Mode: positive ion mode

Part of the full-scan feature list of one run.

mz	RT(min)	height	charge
171.989	3.17	1.1e1	-
145.935	3.20	1.4e1	-
110.022	3.20	1.2e1	-
130.971	3.22	5.5e1	-
113.063	3.22	1.1e1	-
307.156	3.23	3.8e1	-
156.961	3.25	9.1e0	-
111.989	3.26	1.6e1	-
102.100	3.26	7.4e0	-
241.876	3.26	6.1e0	-
131.975	3.26	5.1e0	-
128.955	3.27	4.6e1	-
141.961	3.28	4.2e1	-
114.976	3.28	1.5e1	-
141.964	3.29	3.6e1	-
117.940	3.29	1.1e1	-
359.212	3.30	3.9e1	-
188.073	3.30	6.1e0	-
116.982	3.31	7.1e0	-
145.930	3.34	1.1e1	-
186.957	3.35	2.6e1	-
558.286	3.35	6.2e0	-
158.007	3.37	3.9e1	-
156.969	3.39	1.1e1	-
169.977	3.39	9.1e0	-
145.936	3.40	1.5e1	-
111.025	3.41	2.6e1	-
202.947	3.42	5.9e0	-
147.049	3.45	4.2e1	-
693.034	3.47	1.6e1	-
159.961	3.47	1.2e1	-
186.958	3.49	3.0e1	-
128.955	3.50	4.8e1	-
110.021	3.50	1.3e1	-
159.963	3.53	8.1e0	-
334.024	3.55	3.9e1	-
117.095	3.55	2.2e1	-
457.076	3.55	8.1e0	-
376.136	3.55	5.1e0	-
127.082	3.56	1.9e1	-
279.129	3.57	1.7e1	-
130.011	3.59	1.4e1	-
111.026	3.59	3.2e1	-
102.019	3.59	1.4e1	-
583.286	3.61	1.3e1	-
110.022	3.61	1.1e1	-
436.157	3.62	5.0e1	-
130.160	3.64	1.6e1	-
169.987	3.64	8.1e0	-
171.997	3.65	1.0e1	-
182.960	3.65	5.6e0	-
159.964	3.67	1.4e1	-
115.971	3.69	1.4e1	-
158.004	3.70	3.5e1	-
158.006	3.70	4.5e1	-
145.938	3.70	1.3e1	-
102.022	3.71	1.6e1	-
154.999	3.71	1.3e1	-
143.046	3.73	8.1e0	-
111.024	3.74	2.4e1	-
138.985	3.74	6.1e0	-
143.961	3.75	6.1e0	-
114.976	3.76	1.3e1	-
112.022	3.77	1.0e1	-
159.961	3.78	1.0e1	-
584.964	3.79	1.3e1	-
563.099	3.80	5.9e1	-
1214.086	3.80	4.6e1	-
1161.195	3.80	4.6e1	-
607.566	3.80	4.1e1	2
634.018	3.80	3.9e1	-
1215.107	3.80	3.9e1	-
682.036	3.80	1.2e1	-
579.098	3.81	5.2e1	-
597.109	3.81	3.7e1	-
293.108	3.81	2.3e1	-
620.072	3.81	1.2e1	-
634.524	3.81	1.2e1	-
114.969	3.81	7.6e0	-
609.064	3.81	1.9e1	-
676.021	3.81	9.1e0	-
581.341	3.82	6.1e0	-
158.007	3.83	4.1e1	-
406.146	3.83	2.9e1	-
177.057	3.84	1.2e1	-
407.163	3.86	1.1e1	-
100.513	3.86	6.4e0	-
406.155	3.86	2.5e1	-
318.022	3.86	1.7e1	-
131.972	3.86	5.1e0	-
422.136	3.87	3.7e1	-
621.051	3.87	6.3e0	-
186.957	3.88	3.0e1	-
171.988	3.88	8.1e0	-
169.051	3.91	1.1e1	-
664.020	3.92	4.4e1	-
449.079	3.92	3.6e1	-
634.100	3.92	8.1e0	-
102.019	3.93	2.1e1	-
186.960	3.94	2.7e1	-
110.020	3.94	1.4e1	-
112.020	3.95	1.3e1	-
158.007	3.98	3.8e1	-
422.145	3.98	3.2e1	-
291.169	3.98	1.6e1	-
111.023	3.99	2.7e1	-
145.933	3.99	1.6e1	-
431.968	4.00	2.5e1	-
115.971	4.00	1.4e1	-
143.040	4.00	1.0e1	-
435.952	4.01	2.9e1	-
111.984	4.01	1.5e1	-
128.956	4.02	4.3e1	-
111.025	4.02	3.0e1	-
353.036	4.02	2.3e1	-
154.993	4.02	1.8e1	-
653.265	4.03	4.1e1	-
130.967	4.04	4.5e1	-
124.963	4.04	7.1e0	-
117.942	4.04	7.1e0	-
1183.115	4.05	5.8e1	-
330.539	4.05	2.8e1	-
549.135	4.05	1.5e1	-
664.029	4.06	4.1e1	-
708.021	4.06	2.1e1	-
1747.215	4.06	1.9e1	-
479.959	4.06	7.1e0	-
310.025	4.07	2.0e1	-
954.055	4.07	9.1e0	-
433.996	4.09	4.6e1	-
114.972	4.11	1.4e1	-
100.514	4.12	1.0e1	-
169.978	4.12	8.1e0	-
130.013	4.13	1.8e1	-
171.990	4.13	1.1e1	-
112.025	4.13	9.1e0	-
618.029	4.15	5.7e1	-
587.093	4.15	5.6e1	-
156.968	4.16	7.1e0	-
565.717	4.18	7.1e0	-
112.963	4.19	1.4e1	-
665.020	4.19	1.4e1	-
181.047	4.19	4.3e1	-
110.021	4.20	1.6e1	-
112.020	4.21	1.3e1	-
177.055	4.22	2.7e1	-
158.004	4.23	3.6e1	-
102.015	4.23	1.5e1	-
186.953	4.24	3.1e1	-
111.987	4.27	1.7e1	-
130.013	4.27	1.3e1	-
115.974	4.27	9.4e0	-
529.004	4.29	1.4e1	-
552.278	4.29	1.3e1	-
594.094	4.29	1.2e1	-
156.966	4.30	8.1e0	-
241.879	4.30	7.1e0	-
145.932	4.30	8.0e0	-
102.020	4.32	1.8e1	-
338.072	4.33	5.6e1	-
127.965	4.33	5.1e0	-
143.044	4.34	9.1e0	-
143.972	4.36	6.1e0	-
114.968	4.37	6.1e0	-
159.963	4.38	7.1e0	-
761.546	4.40	1.3e1	-
115.975	4.41	7.4e0	-
141.964	4.41	3.4e1	-
841.053	4.41	2.7e1	-
112.962	4.41	1.3e1	-
358.052	4.41	6.1e0	-
623.095	4.42	2.2e1	-
819.139	4.43	4.3e1	-
186.958	4.44	3.3e1	-
114.974	4.44	1.1e1	-
567.125	4.44	6.1e0	-
143.962	4.45	5.5e0	-
145.928	4.46	1.1e1	-
209.092	4.46	7.1e0	-
143.045	4.46	7.1e0	-
130.013	4.47	1.9e1	-
100.512	4.47	1.1e1	-
111.023	4.48	3.5e1	-
140.992	4.48	6.1e0	-
737.023	4.49	2.3e1	-
565.117	4.49	1.6e1	-
771.174	4.51	1.7e1	-
117.935	4.51	9.1e0	-
235.177	4.52	8.1e0	-
139.022	4.52	7.1e0	-
111.525	4.53	6.1e0	-
241.876	4.53	6.1e0	-
110.023	4.54	1.8e1	-
596.127	4.54	1.5e1	-
114.971	4.54	1.1e1	-
279.160	4.55	5.6e1	-
564.326	4.55	9.1e0	-
143.039	4.55	7.1e0	-
158.006	4.56	3.5e1	-
434.099	4.57	3.1e1	-
130.970	4.58	5.7e1	-
111.988	4.58	1.8e1	-
611.120	4.58	7.1e0	-
204.965	4.59	6.1e0	-
110.027	4.60	1.3e1	-
145.933	4.61	2.1e1	-
171.994	4.63	1.3e1	-
169.975	4.63	1.2e1	-
117.944	4.63	9.1e0	-
341.127	4.64	5.7e1	-
158.005	4.64	3.5e1	-
577.116	4.65	1.6e1	-
137.066	4.66	2.0e1	-
141.964	4.67	3.8e1	-
788.157	4.67	1.9e1	-
758.144	4.68	2.9e1	-
112.022	4.68	1.6e1	-
112.961	4.68	1.1e1	-
374.992	4.68	2.4e1	-
140.956	4.69	6.1e0	-
143.037	4.70	1.3e1	-
595.129	4.71	2.5e1	-
145.932	4.71	1.1e1	-
117.943	4.71	1.1e1	-
102.021	4.72	2.2e1	-
158.002	4.73	3.7e1	-
130.013	4.74	1.6e1	-
114.973	4.74	1.0e1	-
140.961	4.74	7.1e0	-
115.967	4.74	1.6e1	-
578.129	4.74	8.5e0	-
139.026	4.74	7.1e0	-
141.961	4.75	3.4e1	-
655.139	4.75	2.5e1	-
100.516	4.77	1.2e1	-
186.958	4.78	3.7e1	-
130.009	4.79	2.3e1	-
111.984	4.79	1.3e1	-
595.119	4.79	2.6e1	-
112.020	4.79	1.7e1	-
156.978	4.79	6.1e0	-
130.972	4.80	5.7e1	-
143.044	4.81	1.0e1	-
111.024	4.82	4.2e1	-
158.002	4.82	3.5e1	-
374.986	4.84	4.4e1	1
855.068	4.85	4.8e1	-
854.064	4.85	4.2e1	-
171.989	4.85	9.1e0	-
1625.196	4.85	1.1e1	-
116.974	4.85	8.1e0	-
111.526	4.85	6.1e0	-
177.054	4.86	5.0e1	-
813.616	4.86	7.1e0	-
810.068	4.86	7.1e0	-
413.050	4.87	2.7e1	-
777.160	4.87	1.7e1	-
114.974	4.87	1.2e1	-
833.143	4.87	1.2e1	-
826.078	4.88	3.5e1	-
813.110	4.88	1.9e1	-
1596.200	4.88	1.7e1	-
414.056	4.89	1.3e1	-
139.988	4.90	1.0e1	-
102.018	4.91	2.7e1	-
156.968	4.91	1.5e1	-
112.019	4.92	1.7e1	-
171.994	4.92	1.3e1	-
130.969	4.94	5.7e1	-
321.047	4.94	1.2e1	-
158.002	4.96	3.4e1	-
130.015	4.96	1.7e1	-
145.948	4.96	8.1e0	-
117.938	4.96	6.8e0	-
111.523	4.96	6.1e0	-
567.144	4.96	1.9e1	-
112.964	4.97	1.6e1	-
111.990	4.97	1.6e1	-
595.131	4.98	2.6e1	-
355.094	4.98	1.7e1	-
112.024	4.98	1.2e1	-
110.026	4.99	1.7e1	-
624.247	4.99	1.3e1	-
102.021	5.00	1.9e1	-
141.964	5.01	4.2e1	-
117.939	5.01	1.1e1	-
438.078	5.02	4.6e1	-
671.153	5.03	3.1e1	-
100.516	5.04	9.1e0	-
801.183	5.04	7.1e0	-
589.158	5.07	2.1e1	-
115.970	5.07	1.6e1	-
141.961	5.09	3.6e1	-
130.012	5.10	2.0e1	-
143.961	5.11	6.1e0	-
112.020	5.12	1.8e1	-
111.993	5.13	1.8e1	-
112.962	5.13	1.3e1	-
801.159	5.14	5.5e1	-
788.162	5.14	1.2e1	-
128.955	5.17	4.9e1	-
336.168	5.17	6.1e0	-
639.146	5.17	3.6e1	-
799.117	5.17	3.3e1	-
110.023	5.17	2.1e1	-
114.975	5.17	1.2e1	-
186.958	5.19	3.7e1	-
357.113	5.23	1.4e1	-
263.965	5.23	2.3e1	-
247.968	5.24	1.1e1	-
130.014	5.25	1.5e1	-
858.120	5.26	1.9e1	-
862.115	5.27	2.7e1	-
102.016	5.27	2.1e1	-
169.976	5.27	1.5e1	-
590.040	5.29	2.6e1	-
331.070	5.30	4.7e1	-
589.038	5.30	2.9e1	-
830.137	5.31	3.5e1	-
102.020	5.31	2.2e1	-
143.963	5.31	7.1e0	-
130.011	5.34	1.7e1	-
102.018	5.34	1.5e1	-
139.993	5.34	1.1e1	-
416.247	5.34	2.9e1	-
110.023	5.34	1.7e1	-
799.119	5.34	1.2e1	-
116.981	5.34	7.1e0	-
130.972	5.35	5.5e1	-
191.142	5.35	4.4e1	-
137.098	5.35	1.1e1	-
133.104	5.36	2.3e1	-
112.019	5.36	2.3e1	-
124.957	5.37	5.4e0	-
128.955	5.38	5.0e1	-
114.978	5.38	8.1e0	-
187.955	5.38	7.1e0	-
141.960	5.39	3.2e1	-
159.966	5.40	1.3e1	-
154.962	5.41	6.7e0	-
169.983	5.42	1.5e1	-
520.199	5.43	1.4e1	-
182.975	5.44	1.3e1	-
158.003	5.45	4.1e1	-
659.151	5.46	3.3e1	-
719.180	5.47	3.3e1	-
102.023	5.48	1.6e1	-
100.515	5.50	1.2e1	-
158.007	5.50	3.8e1	-
117.944	5.50	7.3e0	-
131.971	5.50	5.1e0	-
100.019	5.51	6.1e0	-
745.151	5.52	3.5e1	-
771.125	5.52	1.9e1	-
515.093	5.52	1.4e1	-
186.956	5.53	3.7e1	-
102.019	5.53	1.9e1	-
285.163	5.53	1.7e1	-
741.148	5.55	7.1e0	-
158.001	5.56	3.2e1	-
128.957	5.56	4.6e1	-
159.973	5.59	1.2e1	-
110.024	5.61	1.9e1	-
112.019	5.61	2.2e1	-
493.113	5.62	1.2e1	-
741.179	5.62	9.1e0	-
141.966	5.65	3.5e1	-
117.944	5.65	1.3e1	-
829.128	5.65	1.2e1	-
159.967	5.65	1.0e1	-
186.955	5.67	3.5e1	-
111.990	5.67	2.1e1	-
156.966	5.67	1.1e1	-
116.979	5.67	7.1e0	-
112.023	5.68	2.3e1	-
114.973	5.68	1.4e1	-
110.020	5.69	1.4e1	-
208.944	5.69	6.1e0	-
115.972	5.70	1.5e1	-
579.101	5.72	2.8e1	-
100.511	5.72	1.2e1	-
111.528	5.72	9.1e0	-
139.984	5.73	1.2e1	-
771.160	5.74	3.6e1	-
102.024	5.74	1.6e1	-
145.936	5.74	1.2e1	-
331.073	5.78	2.6e1	-
114.979	5.78	8.0e0	-
112.021	5.78	2.3e1	-
117.938	5.78	9.5e0	-
145.931	5.79	1.0e1	-
128.953	5.80	4.4e1	-
143.041	5.81	1.0e1	-
112.522	5.82	6.1e0	-
111.987	5.83	1.9e1	-
141.965	5.84	4.3e1	-
100.018	5.85	6.1e0	-
113.012	5.86	8.6e0	-
137.973	5.86	5.8e0	-
227.016	5.87	1.6e1	-
